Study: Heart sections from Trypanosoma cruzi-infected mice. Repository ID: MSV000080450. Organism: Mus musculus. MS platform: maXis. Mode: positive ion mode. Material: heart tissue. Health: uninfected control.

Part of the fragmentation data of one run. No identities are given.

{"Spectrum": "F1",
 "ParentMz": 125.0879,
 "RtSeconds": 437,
 "ms2": [[82.0541, 14.90], [83.0622, 63.91], [84.0627, 27.88], [97.0788, 16.82], [99.0950, 15.38], [107.0611, 15.38], [125.0887, 100.00]]}

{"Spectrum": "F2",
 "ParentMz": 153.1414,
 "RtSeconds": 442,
 "ms2": [[95.0511, 8.69], [98.0847, 5.71], [110.0756, 8.44], [111.0700, 15.14], [112.1007, 9.18], [122.0749, 12.16], [125.1059, 7.94], [153.1390, 100.00]]}

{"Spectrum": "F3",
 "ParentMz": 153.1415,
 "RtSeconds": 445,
 "ms2": [[79.0576, 11.93], [95.0570, 30.59], [96.0833, 28.74], [97.9115, 7.34], [111.0614, 12.23], [112.0998, 7.95], [114.0974, 11.62], [124.0739, 4.59], [125.1120, 7.95], [153.1429, 100.00]]}

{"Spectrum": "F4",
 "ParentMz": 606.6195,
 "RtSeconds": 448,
 "ms2": [[81.0724, 12.43], [82.0676, 11.47], [86.0982, 22.20], [125.0017, 24.28], [184.0744, 48.49], [264.2678, 49.22], [266.2859, 100.00], [267.2862, 21.91], [340.3576, 34.20], [588.6057, 11.47]]}

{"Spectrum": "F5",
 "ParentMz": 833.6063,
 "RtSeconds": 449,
 "ms2": [[86.0992, 22.36], [125.0028, 15.62], [184.0757, 100.00], [185.0784, 4.46], [833.6064, 14.25]]}

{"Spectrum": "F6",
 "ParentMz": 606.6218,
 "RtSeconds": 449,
 "ms2": [[85.0315, 8.28], [86.0990, 42.82], [95.0879, 9.49], [125.0021, 26.15], [184.0769, 74.07], [264.2714, 49.78], [265.2688, 16.11], [266.2869, 100.00], [282.2859, 8.28], [340.3551, 19.76]]}

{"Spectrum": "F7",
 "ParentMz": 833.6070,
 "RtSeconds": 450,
 "ms2": [[86.0989, 22.16], [125.0024, 12.56], [184.0760, 100.00], [185.0796, 4.65], [833.6039, 10.54]]}

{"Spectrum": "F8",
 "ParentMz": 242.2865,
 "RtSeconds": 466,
 "ms2": [[113.0194, 9.22], [129.0503, 20.39], [133.1010, 8.94], [134.0595, 5.87], [141.1063, 6.70], [161.0566, 10.61], [242.2855, 100.00]]}

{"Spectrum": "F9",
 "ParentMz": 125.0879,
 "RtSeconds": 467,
 "ms2": [[83.0641, 100.00], [84.0475, 15.56], [85.0455, 12.07], [97.0809, 15.18], [107.0635, 33.85], [108.0671, 13.62], [125.0883, 65.78]]}

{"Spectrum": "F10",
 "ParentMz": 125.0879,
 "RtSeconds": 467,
 "ms2": [[81.0533, 10.60], [83.0638, 100.00], [84.0530, 5.22], [100.9521, 6.61], [107.0592, 4.70], [125.0882, 41.40]]}

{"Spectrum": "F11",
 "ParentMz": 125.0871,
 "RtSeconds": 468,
 "ms2": [[80.0555, 9.45], [83.0626, 100.00], [84.0669, 22.45], [96.0721, 7.56], [107.0621, 36.86], [118.1538, 12.53], [125.0847, 49.85]]}

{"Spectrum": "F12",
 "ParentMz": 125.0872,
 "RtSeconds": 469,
 "ms2": [[83.0626, 73.26], [84.0473, 7.20], [84.0595, 8.41], [85.0401, 10.21], [92.0394, 6.60], [107.0618, 30.93], [125.0839, 100.00]]}

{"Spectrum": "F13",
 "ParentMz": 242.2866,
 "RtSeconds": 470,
 "ms2": [[93.0364, 11.89], [98.9837, 17.14], [109.0342, 14.33], [113.0181, 25.51], [134.0735, 13.99], [168.0678, 13.28], [184.1113, 18.53], [185.1181, 12.59], [223.1574, 12.59], [242.2860, 100.00]]}

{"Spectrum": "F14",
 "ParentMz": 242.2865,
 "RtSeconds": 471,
 "ms2": [[113.0220, 11.80], [121.0677, 19.03], [123.1215, 8.85], [130.0527, 6.17], [146.0799, 9.11], [147.0368, 9.38], [170.1024, 11.53], [225.1156, 9.11], [226.1020, 11.53], [242.2891, 100.00]]}

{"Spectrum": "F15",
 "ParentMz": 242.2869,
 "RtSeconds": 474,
 "ms2": [[85.1052, 8.44], [117.0789, 8.70], [136.0906, 7.42], [145.0425, 9.46], [150.0725, 8.44], [177.1050, 10.49], [199.2304, 9.21], [211.1082, 8.95], [224.0932, 7.16], [242.2857, 100.00]]}

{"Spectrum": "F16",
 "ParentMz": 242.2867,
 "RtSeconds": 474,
 "ms2": [[95.0107, 7.56], [107.0552, 7.11], [111.0397, 12.67], [128.0471, 8.22], [129.0500, 19.56], [141.0736, 6.00], [156.0495, 6.22], [160.0771, 7.78], [174.1021, 6.45], [242.2866, 100.00]]}

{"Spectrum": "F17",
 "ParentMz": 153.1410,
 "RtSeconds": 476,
 "ms2": [[83.0632, 11.52], [84.0497, 8.47], [90.1067, 8.64], [96.0784, 7.79], [97.0542, 6.78], [97.0864, 6.44], [111.0576, 5.59], [124.0911, 6.95], [125.1097, 17.11], [153.1417, 100.00]]}

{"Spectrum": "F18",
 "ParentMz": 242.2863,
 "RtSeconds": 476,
 "ms2": [[85.1018, 13.24], [129.0499, 22.34], [158.0958, 8.05], [159.1011, 7.01], [186.1099, 11.95], [225.0474, 7.01], [225.1458, 8.83], [226.1504, 9.35], [228.1098, 9.87], [242.2872, 100.00]]}

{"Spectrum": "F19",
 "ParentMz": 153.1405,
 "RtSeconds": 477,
 "ms2": [[95.0618, 5.47], [96.0854, 19.93], [110.0822, 10.29], [111.0578, 5.15], [111.0730, 10.93], [153.1396, 100.00]]}

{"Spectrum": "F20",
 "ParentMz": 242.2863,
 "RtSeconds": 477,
 "ms2": [[113.0144, 14.20], [129.0465, 28.39], [139.1702, 5.81], [145.0466, 10.97], [148.0359, 5.48], [201.0786, 7.42], [242.2863, 100.00]]}

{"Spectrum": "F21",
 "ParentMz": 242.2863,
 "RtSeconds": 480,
 "ms2": [[79.0261, 10.62], [111.0343, 12.08], [129.0431, 12.08], [145.0439, 8.42], [186.0912, 12.08], [190.1068, 10.99], [224.1145, 9.89], [225.1451, 10.99], [242.2849, 100.00]]}

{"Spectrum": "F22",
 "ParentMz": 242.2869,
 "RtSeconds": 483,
 "ms2": [[93.0468, 8.89], [120.0335, 10.43], [123.0828, 11.35], [129.0550, 19.02], [133.0265, 9.51], [173.0736, 10.43], [225.1172, 12.27], [225.1381, 9.81], [240.1384, 9.20], [242.2873, 100.00]]}

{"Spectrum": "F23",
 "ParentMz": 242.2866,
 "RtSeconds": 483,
 "ms2": [[103.0910, 13.04], [113.0174, 11.97], [143.0450, 10.64], [152.1292, 9.05], [159.0894, 9.05], [160.0533, 9.58], [189.1455, 9.05], [223.1651, 9.05], [225.1484, 12.77], [242.2866, 100.00]]}

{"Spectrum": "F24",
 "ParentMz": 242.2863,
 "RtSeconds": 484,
 "ms2": [[110.9685, 6.98], [129.0502, 9.72], [144.0957, 7.73], [150.0784, 7.98], [160.0851, 7.98], [180.1772, 8.23], [199.1087, 7.48], [203.0969, 11.47], [223.1622, 7.73], [242.2859, 100.00]]}

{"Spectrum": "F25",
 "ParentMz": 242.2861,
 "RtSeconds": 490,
 "ms2": [[98.9859, 9.65], [113.0209, 14.92], [115.0767, 11.84], [129.0499, 35.52], [147.0384, 11.40], [147.1227, 9.65], [173.0934, 9.21], [202.0968, 15.36], [226.1832, 8.77], [242.2876, 100.00]]}

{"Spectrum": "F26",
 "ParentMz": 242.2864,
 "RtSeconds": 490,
 "ms2": [[83.0164, 10.28], [85.1022, 8.14], [113.0182, 18.20], [113.0645, 8.56], [114.0241, 9.42], [121.0668, 7.07], [130.0496, 11.13], [186.1358, 11.13], [200.1143, 8.35], [242.2877, 100.00]]}

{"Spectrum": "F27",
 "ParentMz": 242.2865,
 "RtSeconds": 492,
 "ms2": [[77.0414, 16.30], [85.1036, 11.48], [107.0794, 9.26], [119.0403, 10.37], [122.0809, 4.07], [129.0498, 12.22], [145.0508, 25.20], [147.0399, 8.89], [168.0034, 5.55], [242.2881, 100.00]]}

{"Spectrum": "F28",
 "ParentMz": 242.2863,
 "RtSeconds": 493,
 "ms2": [[83.0897, 8.36], [85.1047, 12.27], [128.0532, 9.66], [129.0486, 15.15], [176.1039, 8.09], [184.0933, 8.62], [197.1056, 10.18], [201.1318, 10.71], [225.1168, 7.57], [242.2867, 100.00]]}

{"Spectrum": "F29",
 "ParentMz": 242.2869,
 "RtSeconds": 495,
 "ms2": [[80.0515, 8.36], [111.0390, 7.20], [125.0164, 6.63], [129.0469, 11.82], [145.0526, 14.12], [160.0902, 11.82], [176.1107, 7.20], [182.1012, 12.68], [201.1299, 9.51], [242.2886, 100.00]]}

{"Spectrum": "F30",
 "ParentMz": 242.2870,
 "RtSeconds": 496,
 "ms2": [[112.0798, 8.84], [113.0210, 13.46], [123.0837, 12.70], [129.0491, 12.70], [131.0226, 7.31], [131.0490, 11.15], [159.0613, 6.92], [160.0509, 15.77], [188.1354, 10.77], [242.2867, 100.00]]}

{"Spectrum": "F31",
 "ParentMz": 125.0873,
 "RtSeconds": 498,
 "ms2": [[83.0624, 100.00], [84.0582, 15.01], [85.0488, 7.62], [97.0762, 9.47], [107.0634, 13.85], [125.0852, 94.21]]}

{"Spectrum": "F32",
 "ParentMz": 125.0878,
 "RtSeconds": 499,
 "ms2": [[80.9423, 14.82], [81.0538, 12.96], [83.0620, 100.00], [84.0461, 36.31], [84.0591, 36.67], [95.0528, 17.04], [110.0910, 18.52], [125.0844, 97.05]]}

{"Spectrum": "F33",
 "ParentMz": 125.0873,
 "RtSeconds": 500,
 "ms2": [[81.0548, 10.03], [83.0632, 83.50], [84.0664, 29.04], [107.0633, 41.22], [125.0871, 100.00]]}

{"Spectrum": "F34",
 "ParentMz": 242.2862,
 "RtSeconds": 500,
 "ms2": [[82.0136, 10.03], [107.0511, 7.59], [113.0195, 8.67], [123.0721, 8.40], [129.0482, 12.46], [134.0984, 8.40], [160.0626, 5.96], [162.1030, 11.65], [203.1140, 7.04], [242.2879, 100.00]]}

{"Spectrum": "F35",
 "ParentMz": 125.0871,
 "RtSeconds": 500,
 "ms2": [[83.0627, 100.00], [84.0468, 14.06], [84.0653, 10.69], [96.0769, 7.72], [107.0638, 5.15], [108.0598, 4.95]]}

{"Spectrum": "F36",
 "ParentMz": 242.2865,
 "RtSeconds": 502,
 "ms2": [[95.0206, 9.41], [113.0176, 7.34], [131.0286, 9.86], [157.1505, 11.01], [159.0971, 8.26], [184.0807, 8.72], [187.1008, 6.19], [200.1196, 5.96], [201.1157, 4.59], [242.2863, 100.00]]}

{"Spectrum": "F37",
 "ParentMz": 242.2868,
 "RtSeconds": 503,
 "ms2": [[85.0598, 6.35], [86.0967, 11.74], [113.0191, 6.98], [123.0784, 18.73], [130.0642, 17.77], [132.0846, 12.38], [145.0426, 11.74], [162.1081, 7.30], [224.1712, 9.84], [242.2878, 100.00]]}

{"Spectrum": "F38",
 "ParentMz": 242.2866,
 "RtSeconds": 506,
 "ms2": [[85.1047, 12.27], [107.0879, 10.41], [115.0595, 13.76], [129.0488, 30.86], [129.1159, 4.83], [134.0931, 8.18], [145.0473, 7.81], [169.0781, 7.43], [225.1637, 11.90], [242.2864, 100.00]]}

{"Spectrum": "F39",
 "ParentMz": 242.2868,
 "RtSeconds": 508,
 "ms2": [[94.0699, 8.72], [95.0914, 11.28], [129.0315, 9.48], [129.0559, 14.36], [145.0443, 8.72], [160.0754, 8.20], [191.1456, 8.20], [199.1261, 9.48], [200.1188, 8.46], [242.2882, 100.00]]}

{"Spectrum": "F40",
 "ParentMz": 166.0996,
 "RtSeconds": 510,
 "ms2": [[83.0620, 20.14], [93.0411, 6.00], [93.0758, 10.07], [108.0771, 6.23], [120.0835, 7.92], [124.0895, 100.00], [125.0597, 3.36], [148.0917, 10.31], [149.0859, 7.43], [166.1000, 16.31]]}

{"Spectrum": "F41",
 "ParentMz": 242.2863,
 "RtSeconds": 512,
 "ms2": [[83.0625, 6.17], [95.0178, 6.35], [113.0196, 14.28], [129.0510, 11.46], [147.0226, 7.23], [149.0152, 6.52], [181.0860, 10.23], [203.1015, 8.82], [204.1252, 5.82], [242.2859, 100.00]]}

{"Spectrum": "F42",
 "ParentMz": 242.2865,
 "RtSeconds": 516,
 "ms2": [[85.1068, 13.23], [113.0203, 11.28], [118.0674, 7.59], [129.0487, 20.61], [146.0548, 9.55], [153.0493, 8.25], [160.1159, 10.41], [208.1385, 7.81], [223.0946, 8.89], [242.2886, 100.00]]}

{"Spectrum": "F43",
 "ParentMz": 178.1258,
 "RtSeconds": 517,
 "ms2": [[91.0575, 100.00], [93.0591, 17.13], [97.0448, 12.04], [109.0561, 11.57], [111.0724, 15.28], [119.0498, 31.03], [123.0756, 18.05], [136.0909, 14.82], [138.0910, 24.54], [178.1234, 16.66]]}

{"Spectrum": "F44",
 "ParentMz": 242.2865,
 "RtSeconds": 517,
 "ms2": [[85.0984, 5.58], [111.0152, 8.28], [115.0255, 5.04], [129.0502, 15.47], [163.1489, 5.76], [168.0545, 6.84], [184.0874, 3.78], [223.1595, 4.14], [226.1765, 2.88], [242.2870, 100.00]]}

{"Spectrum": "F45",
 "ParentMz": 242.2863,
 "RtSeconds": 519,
 "ms2": [[121.1019, 6.88], [122.0839, 5.87], [129.0528, 16.08], [159.0858, 7.40], [223.1673, 11.74], [242.2879, 100.00]]}

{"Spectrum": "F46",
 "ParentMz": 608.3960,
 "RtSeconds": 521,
 "ms2": [[86.0991, 45.48], [87.1016, 3.68], [98.9857, 6.30], [104.1100, 4.93], [125.0024, 27.22], [184.0756, 100.00], [185.0783, 4.51], [606.3776, 3.91], [608.3939, 9.16]]}

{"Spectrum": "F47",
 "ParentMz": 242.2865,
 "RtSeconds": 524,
 "ms2": [[77.0097, 9.79], [85.1041, 7.69], [129.0526, 9.33], [168.0488, 5.83], [185.0974, 6.76], [242.2867, 100.00]]}

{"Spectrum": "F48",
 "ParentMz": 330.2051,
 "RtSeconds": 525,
 "ms2": [[80.0546, 9.69], [83.0636, 86.47], [95.0192, 13.77], [124.0897, 100.00], [125.0938, 11.74], [148.0884, 36.23], [165.1172, 35.96], [207.1227, 18.63], [230.1561, 19.38], [261.1473, 10.21]]}

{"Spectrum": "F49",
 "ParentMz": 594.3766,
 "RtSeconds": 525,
 "ms2": [[86.0987, 25.12], [125.0026, 35.13], [184.0759, 100.00], [185.0819, 3.12], [310.3141, 3.70], [594.3773, 4.53]]}

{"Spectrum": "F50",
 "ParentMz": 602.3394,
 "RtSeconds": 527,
 "ms2": [[85.0297, 18.79], [86.0987, 59.08], [125.0014, 39.55], [146.9836, 24.23], [163.0188, 8.25], [184.0507, 9.36], [184.0750, 100.00], [419.2765, 17.60], [543.2707, 15.91], [602.3477, 19.81]]}

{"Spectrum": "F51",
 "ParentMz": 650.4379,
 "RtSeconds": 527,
 "ms2": [[86.0997, 31.23], [104.1107, 3.31], [125.0025, 23.52], [184.0761, 100.00], [185.0783, 9.20], [648.4339, 3.36], [650.4359, 4.76]]}

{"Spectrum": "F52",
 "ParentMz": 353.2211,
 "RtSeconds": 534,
 "ms2": [[83.0630, 30.93], [115.0569, 12.61], [124.0898, 35.42], [140.9824, 12.01], [148.0901, 100.00], [160.0642, 12.92], [202.9404, 12.92], [205.0033, 15.32], [230.1428, 15.32], [283.1516, 12.31]]}

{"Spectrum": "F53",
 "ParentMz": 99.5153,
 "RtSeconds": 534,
 "ms2": [[93.9608, 11.01], [97.0127, 100.00], [98.0086, 16.30]]}

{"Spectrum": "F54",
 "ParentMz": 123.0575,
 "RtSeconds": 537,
 "ms2": [[80.0521, 62.40], [98.9432, 7.67], [101.9522, 9.12], [116.9812, 18.98], [121.0788, 10.22], [123.0576, 100.00]]}

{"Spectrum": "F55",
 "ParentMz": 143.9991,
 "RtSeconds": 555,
 "ms2": [[83.0539, 18.73], [84.9623, 100.00], [101.9463, 12.99], [102.9735, 10.27], [116.0035, 8.15], [116.9693, 26.59], [117.0595, 9.06], [121.9478, 11.78], [137.9906, 15.41], [141.9757, 16.31]]}

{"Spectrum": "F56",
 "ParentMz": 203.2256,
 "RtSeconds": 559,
 "ms2": [[84.0840, 100.00], [84.9635, 17.20], [95.0892, 15.83], [101.9570, 19.01], [105.0727, 27.15], [116.0012, 16.75], [132.9604, 18.10], [149.0106, 17.20], [161.0429, 18.55], [203.2230, 20.36]]}

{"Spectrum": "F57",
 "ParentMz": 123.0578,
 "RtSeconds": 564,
 "ms2": [[78.0361, 3.11], [79.0203, 5.26], [80.0535, 60.64], [96.0474, 17.47], [99.9492, 3.83], [113.9665, 4.19], [117.9627, 3.59], [123.0576, 100.00]]}

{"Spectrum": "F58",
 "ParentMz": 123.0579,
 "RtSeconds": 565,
 "ms2": [[76.0543, 3.77], [78.0389, 13.89], [80.0529, 71.19], [81.0535, 3.38], [95.0875, 4.16], [96.0491, 4.81], [98.9948, 5.19], [102.9715, 4.16], [106.0306, 4.54], [123.0573, 100.00]]}

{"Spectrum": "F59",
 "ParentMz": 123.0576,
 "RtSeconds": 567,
 "ms2": [[78.0355, 10.72], [80.0514, 77.98], [81.0600, 3.31], [96.0499, 15.05], [123.0590, 100.00]]}

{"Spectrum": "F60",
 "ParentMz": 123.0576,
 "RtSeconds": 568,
 "ms2": [[78.0380, 11.22], [79.0451, 4.75], [80.0531, 87.79], [90.9516, 3.90], [96.0141, 4.64], [96.0488, 14.15], [97.0285, 5.61], [105.0473, 3.29], [106.0329, 6.34], [123.0581, 100.00]]}

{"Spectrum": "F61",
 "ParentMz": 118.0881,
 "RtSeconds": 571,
 "ms2": [[76.9338, 13.18], [90.9064, 7.32], [94.9453, 9.89], [100.1174, 10.25], [100.9342, 11.35], [102.0636, 16.85], [103.0218, 13.18], [112.9583, 14.28], [118.0891, 100.00]]}

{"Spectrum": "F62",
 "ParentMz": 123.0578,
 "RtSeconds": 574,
 "ms2": [[78.0359, 22.34], [80.0526, 80.18], [80.9243, 3.24], [96.0480, 27.76], [123.0580, 100.00]]}

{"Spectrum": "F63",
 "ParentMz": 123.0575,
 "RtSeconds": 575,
 "ms2": [[78.0361, 4.33], [79.0507, 3.53], [80.0527, 59.13], [82.9331, 3.42], [96.0446, 13.44], [97.0485, 3.87], [106.0296, 2.16], [123.0581, 100.00]]}

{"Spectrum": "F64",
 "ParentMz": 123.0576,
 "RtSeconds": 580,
 "ms2": [[80.0527, 63.77], [96.0460, 20.43], [108.0580, 3.54], [123.0574, 100.00]]}

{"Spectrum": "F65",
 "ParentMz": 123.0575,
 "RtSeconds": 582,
 "ms2": [[78.0392, 4.56], [80.0530, 81.01], [96.0477, 27.88], [123.0589, 100.00]]}

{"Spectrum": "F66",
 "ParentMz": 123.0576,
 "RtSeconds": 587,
 "ms2": [[78.0412, 6.53], [80.0512, 100.00], [95.0657, 5.41], [96.0465, 34.86], [123.0567, 87.60]]}

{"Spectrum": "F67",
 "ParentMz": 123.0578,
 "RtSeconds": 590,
 "ms2": [[80.0530, 67.43], [96.0463, 20.97], [105.0517, 3.36], [106.0336, 4.29], [123.0582, 100.00]]}

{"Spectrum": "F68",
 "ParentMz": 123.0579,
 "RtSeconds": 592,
 "ms2": [[78.0317, 7.37], [80.0509, 48.68], [96.0459, 11.66], [105.0715, 3.07], [106.0325, 3.59], [123.0577, 100.00]]}

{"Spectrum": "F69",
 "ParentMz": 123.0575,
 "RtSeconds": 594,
 "ms2": [[78.0418, 6.55], [80.0520, 32.30], [84.9607, 3.57], [96.0470, 14.73], [123.0575, 100.00]]}

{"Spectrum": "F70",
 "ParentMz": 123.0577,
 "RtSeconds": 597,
 "ms2": [[78.0373, 3.72], [80.0522, 86.47], [95.0876, 3.92], [96.0481, 29.54], [106.0258, 5.37], [117.9576, 3.82], [123.0578, 100.00]]}

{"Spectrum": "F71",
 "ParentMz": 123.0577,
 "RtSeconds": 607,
 "ms2": [[80.0521, 100.00], [96.0473, 29.54], [106.0286, 4.62], [123.0579, 71.97]]}

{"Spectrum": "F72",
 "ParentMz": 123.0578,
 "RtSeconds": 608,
 "ms2": [[78.0358, 3.75], [80.0522, 40.50], [96.0466, 19.37], [106.0339, 5.75], [123.0575, 100.00]]}

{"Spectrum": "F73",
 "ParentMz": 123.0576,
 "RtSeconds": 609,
 "ms2": [[78.0374, 16.65], [79.0000, 4.00], [79.0428, 4.00], [79.0544, 4.25], [80.0240, 3.50], [80.0521, 100.00], [96.0487, 17.77], [105.0450, 4.50], [123.0580, 84.62]]}

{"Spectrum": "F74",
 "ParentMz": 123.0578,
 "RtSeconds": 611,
 "ms2": [[78.0372, 11.24], [80.0536, 100.00], [81.0565, 3.17], [84.0433, 5.47], [96.0489, 13.98], [106.0299, 3.46], [119.0604, 3.89], [123.0586, 65.43]]}

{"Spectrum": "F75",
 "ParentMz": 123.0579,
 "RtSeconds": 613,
 "ms2": [[79.0558, 2.98], [80.0521, 40.21], [96.0481, 13.24], [106.0196, 5.85], [123.0580, 100.00]]}

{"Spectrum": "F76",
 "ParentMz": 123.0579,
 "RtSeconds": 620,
 "ms2": [[78.0354, 7.68], [80.0528, 52.59], [96.0473, 16.82], [123.0573, 100.00]]}

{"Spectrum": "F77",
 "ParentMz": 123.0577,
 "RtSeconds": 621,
 "ms2": [[78.0340, 4.21], [80.0516, 91.85], [81.0746, 2.95], [83.0638, 4.21], [96.0457, 20.64], [105.0497, 4.64], [115.0246, 6.74], [123.0578, 100.00]]}

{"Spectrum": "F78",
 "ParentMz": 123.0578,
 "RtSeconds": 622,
 "ms2": [[80.0527, 85.50], [96.0190, 5.87], [96.0460, 19.09], [98.9958, 4.73], [123.0564, 100.00]]}

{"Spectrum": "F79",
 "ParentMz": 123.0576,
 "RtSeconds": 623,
 "ms2": [[78.0363, 2.74], [79.0452, 5.03], [80.0530, 90.53], [80.0766, 4.68], [96.0482, 13.02], [97.0069, 3.77], [106.0297, 7.77], [123.0579, 100.00]]}

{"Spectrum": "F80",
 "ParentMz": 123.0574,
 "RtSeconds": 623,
 "ms2": [[80.0519, 87.45], [81.0531, 5.15], [96.0503, 10.45], [123.0580, 100.00]]}

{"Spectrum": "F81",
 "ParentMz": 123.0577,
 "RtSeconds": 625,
 "ms2": [[78.0355, 5.09], [80.0538, 18.68], [94.0778, 7.87], [96.0484, 21.30], [97.0477, 6.02], [111.0309, 4.32], [123.0584, 100.00]]}

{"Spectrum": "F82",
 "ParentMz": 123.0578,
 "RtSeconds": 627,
 "ms2": [[78.0365, 9.31], [80.0518, 69.38], [96.0473, 22.80], [105.0471, 8.64], [123.0589, 100.00]]}

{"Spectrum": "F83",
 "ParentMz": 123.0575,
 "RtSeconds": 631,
 "ms2": [[80.0523, 84.08], [96.0451, 30.47], [105.0724, 5.39], [106.0270, 6.12], [123.0586, 100.00]]}

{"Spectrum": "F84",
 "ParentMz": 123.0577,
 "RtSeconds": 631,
 "ms2": [[78.0353, 7.68], [80.0530, 93.31], [96.0486, 30.86], [97.0076, 4.49], [105.0741, 3.91], [123.0577, 100.00]]}
